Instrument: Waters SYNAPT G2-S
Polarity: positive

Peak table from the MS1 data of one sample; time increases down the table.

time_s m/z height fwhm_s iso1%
163 237.123 2.7e3 23 17
163 808.251 2.4e3 12 -
163 192.102 2.3e3 19 -
163 172.039 2.0e3 9 -
163 177.054 1.4e3 29 -
163 219.112 1.3e3 24 -
163 148.112 1.2e3 24 -
163 191.053 1.1e3 9 -
163 355.049 8.8e2 14 -
163 233.093 7.3e2 8 -
163 146.096 7.1e2 22 -
163 145.028 6.5e2 29 -
163 200.128 6.2e2 15 -
163 261.123 6.0e2 22 -
163 198.112 5.2e2 19 -
164 126.022 2.1e3 46 -
164 251.139 1.6e3 22 -
164 116.046 1.5e3 13 -
164 191.118 1.4e3 23 -
164 121.039 6.9e2 8 -
164 834.753 6.8e2 7 48
164 180.066 6.0e2 12 -
164 676.708 5.1e2 4 -
165 171.084 8.3e2 21 -
165 147.058 7.2e2 5 -
165 756.230 4.9e2 7 77
165 227.127 4.8e2 7 -
167 387.124 8.8e2 7 -
167 836.240 8.3e2 7 41
167 191.107 7.5e2 8 -
167 209.117 6.7e2 8 -
167 269.097 5.4e2 11 -
168 118.065 1.6e3 13 14
168 149.059 1.1e3 30 -
168 243.087 5.3e2 18 -
169 105.033 1.2e3 11 -
169 206.045 7.0e2 14 -
170 224.091 1.3e3 26 -
171 126.066 2.2e3 13 -
171 178.053 7.6e2 19 -
171 416.263 7.6e2 20 -
171 184.096 7.6e2 7 -
172 252.159 2.4e3 9 -
172 109.065 1.9e3 6 -
172 177.127 1.1e3 7 -
172 161.136 7.6e2 33 -
172 106.028 7.3e2 24 -
172 153.127 5.1e2 7 -
173 126.055 2.4e3 26 -
173 122.060 8.4e2 27 -
173 149.133 5.2e2 16 -
173 400.268 4.8e2 11 -
174 195.113 1.1e3 14 -
174 108.045 5.8e2 11 -
174 132.101 5.3e2 6 -
175 609.057 8.3e2 8 -
175 175.071 6.8e2 20 -
175 132.138 5.7e2 6 -
176 180.102 2.3e3 5 -
176 181.061 2.0e3 14 18
176 135.055 1.8e3 14 -
176 208.097 1.1e3 7 -
176 158.060 7.0e2 10 -
177 233.092 2.5e3 10 -
177 716.059 7.4e2 22 -
178 226.143 1.6e3 8 -
180 819.069 9.4e2 16 -
180 717.058 6.5e2 22 -
180 287.044 6.2e2 23 -
181 606.060 1.8e3 21 -
181 100.075 8.9e2 30 -
181 603.065 8.3e2 17 -
181 186.113 8.0e2 8 -
181 474.551 7.7e2 21 -
181 317.213 6.4e2 15 -
181 418.552 5.9e2 16 -
181 710.069 5.2e2 21 -
181 730.067 4.9e2 11 -
181 817.075 4.8e2 17 -
182 550.061 8.1e2 21 -
182 186.111 7.8e2 7 -
182 739.566 6.4e2 15 -
182 364.551 5.2e2 16 -
183 447.050 1.3e3 21 -
183 608.056 1.2e3 19 -
183 471.555 1.2e3 21 -
183 216.123 1.1e3 9 -
183 285.046 8.4e2 22 -
183 283.049 5.9e2 15 -
184 150.077 2.1e3 22 -
184 713.064 2.0e3 20 -
184 336.052 1.7e3 23 -
184 554.055 1.5e3 21 -
184 472.554 1.5e3 15 -
184 711.066 1.2e3 20 -
184 473.552 1.1e3 19 -
184 555.053 9.7e2 18 -
184 311.549 8.0e2 9 -
184 819.734 7.3e2 6 -
184 820.398 6.0e2 15 -
184 732.062 5.5e2 11 -
184 730.736 5.5e2 12 -
184 151.076 5.1e2 43 -
184 821.737 5.0e2 13 -
184 709.072 4.9e2 19 -
185 389.055 9.7e2 23 -
185 182.117 8.6e2 20 -
185 470.556 6.9e2 18 -
186 391.053 1.7e3 22 -
186 552.058 1.7e3 22 -
186 553.057 1.6e3 19 -
186 445.053 1.3e3 21 -
186 503.050 1.2e3 20 -
186 712.065 1.1e3 19 -
186 339.047 8.7e2 20 -
186 498.056 7.6e2 15 -
186 362.371 6.6e2 9 -
186 312.546 5.1e2 20 -
187 607.058 2.2e3 21 -
187 442.058 1.4e3 23 -
187 714.062 1.1e3 19 -
187 395.046 1.1e3 20 -
187 604.061 1.0e3 20 -
187 495.062 9.8e2 23 -
187 821.069 8.6e2 19 -
187 419.551 5.1e2 19 -
188 605.061 2.1e3 22 -
188 342.044 1.6e3 20 -
188 715.061 1.3e3 21 -
188 609.054 1.2e3 15 43
188 821.061 7.9e2 15 -
188 179.041 7.9e2 24 -
188 823.065 7.6e2 13 -
188 555.056 5.5e2 6 -
188 556.052 5.5e2 20 -
188 658.064 5.1e2 20 -
189 393.049 1.7e3 17 -
189 551.059 1.1e3 15 -
189 450.047 1.0e3 23 -
189 177.043 9.2e2 24 -
189 660.062 6.7e2 21 43
189 443.056 4.9e2 21 -
190 819.078 6.4e2 11 -
191 234.133 5.3e2 10 -
191 505.045 4.9e2 17 -
193 245.113 2.2e3 12 18
193 205.097 1.0e3 7 -
193 196.096 8.1e2 25 -
193 114.055 5.2e2 10 -
194 172.097 1.9e3 13 17
194 179.070 1.8e3 6 -
194 182.047 1.7e3 6 -
194 137.059 1.5e3 6 -
194 239.139 1.3e3 8 -
194 174.148 1.3e3 10 -
194 177.054 1.2e3 10 -
194 164.036 9.7e2 5 -
194 178.053 8.8e2 6 -
194 218.102 8.1e2 7 -
194 269.095 7.7e2 27 -
194 263.084 7.4e2 14 -
194 130.050 7.2e2 29 -
194 254.101 7.0e2 6 -
194 217.097 6.7e2 9 -
194 121.101 6.5e2 27 -
194 145.028 5.8e2 14 -
194 254.138 5.7e2 7 -
194 169.061 5.5e2 12 -
194 294.179 5.3e2 10 -
197 152.056 2.3e3 17 -
197 313.069 7.0e2 5 -
197 489.101 6.6e2 7 -
197 144.102 5.5e2 20 -
197 257.095 5.4e2 13 -
197 302.149 4.9e2 14 -
198 255.133 1.5e3 8 -
198 297.165 5.1e2 8 -
198 282.130 4.9e2 6 -
198 173.081 4.8e2 17 -
199 146.117 2.8e3 10 -
199 310.164 2.1e3 21 33
199 493.278 1.2e3 12 29
199 208.098 1.0e3 12 -
199 411.197 9.1e2 8 -
199 182.081 8.9e2 12 -
199 350.122 8.5e2 6 37
199 281.147 8.3e2 5 -
199 550.626 7.0e2 37 56
199 267.120 6.9e2 10 -
199 427.171 6.8e2 8 -
199 305.302 6.8e2 25 -
199 322.104 6.8e2 6 -
199 306.131 6.5e2 6 -
199 283.165 6.1e2 10 -
199 250.143 5.6e2 19 -
199 321.142 5.4e2 9 -
199 233.156 5.4e2 18 -
200 372.237 1.5e3 14 -
200 290.150 9.8e2 12 -
200 194.117 8.9e2 8 -
